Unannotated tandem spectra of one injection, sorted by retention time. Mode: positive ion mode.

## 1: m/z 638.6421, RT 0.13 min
strong (>30%): 80.945 203.049 278.883 376.726 406.691 408.706 414.712 416.699 418.717 426.683 430.670 464.659 472.702 474.659 476.690 482.677 522.602 566.592

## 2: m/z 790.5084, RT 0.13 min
strong (>30%): 80.948 203.052 430.709 440.714 482.727 488.655 488.725 534.663 556.640 576.580 580.653 594.531 602.664 612.608 614.610 624.624 628.534 686.464

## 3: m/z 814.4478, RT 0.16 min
strong (>30%): 80.948 203.060 520.588 522.630 524.614 524.666 568.642 572.669 578.562 578.589 580.530 580.569 580.595 582.574 626.557 638.516 638.554 698.448

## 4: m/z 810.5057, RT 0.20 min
strong (>30%): 576.552 578.531 578.555 636.499
medium (5-30%): 80.945 203.045 518.591 524.606 530.626 542.568 574.554 588.543 590.504 590.578 620.599 634.508 694.443 738.563

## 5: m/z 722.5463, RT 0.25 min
strong (>30%): 80.946 203.045 310.752 368.704 370.699 428.663 430.664 432.678 466.661 508.660 512.653 518.594 542.617 548.612 566.609 570.609 572.614 602.605

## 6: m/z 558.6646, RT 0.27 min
strong (>30%): 316.783 348.743 382.747 406.696 408.699 464.654
medium (5-30%): 80.946 256.808 306.751 324.797 326.802 374.730 384.756 440.707 454.756 464.738 466.654 522.713

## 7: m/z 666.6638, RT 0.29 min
strong (>30%): 80.948 203.052 306.759 308.765 316.793 318.785 374.749 432.686 454.705 468.670 512.666 514.671 516.616 520.616 526.620 570.624 572.612 572.648

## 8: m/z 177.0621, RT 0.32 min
strong (>30%): 89.061
medium (5-30%): 61.031 84.961 131.001 177.064

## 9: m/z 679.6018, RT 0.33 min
strong (>30%): 80.949 203.051 525.828
medium (5-30%): 217.075 365.099 365.122 387.896 491.799 517.727 517.790 522.647 525.790 527.748 547.766 598.613 604.631 632.649 658.536

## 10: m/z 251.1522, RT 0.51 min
strong (>30%): 251.151
medium (5-30%): 80.948 98.975 139.038 162.982 192.844 204.886 204.918 205.046
weak (<5%): 121.029 135.004 149.023 158.996 159.031 177.051 187.026 192.927 223.156

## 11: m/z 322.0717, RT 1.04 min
strong (>30%): 188.008 188.983 234.017
medium (5-30%): 131.952 158.972 160.994 173.962 175.976 185.955 187.967 190.027 192.006 215.971 233.985 234.904 248.031 252.905 305.154

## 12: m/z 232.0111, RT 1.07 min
strong (>30%): 144.978 174.019 186.988 190.985
medium (5-30%): 84.961 143.001 143.956 144.002 144.945 156.975 162.953 173.010 173.964 185.899 195.937 196.099 213.956 214.106

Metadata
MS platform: TripleTOF 5600
Material: culture medium
Method: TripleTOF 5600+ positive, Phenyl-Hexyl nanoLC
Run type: medium control
Treatment: 5.13 M NaCl
Project: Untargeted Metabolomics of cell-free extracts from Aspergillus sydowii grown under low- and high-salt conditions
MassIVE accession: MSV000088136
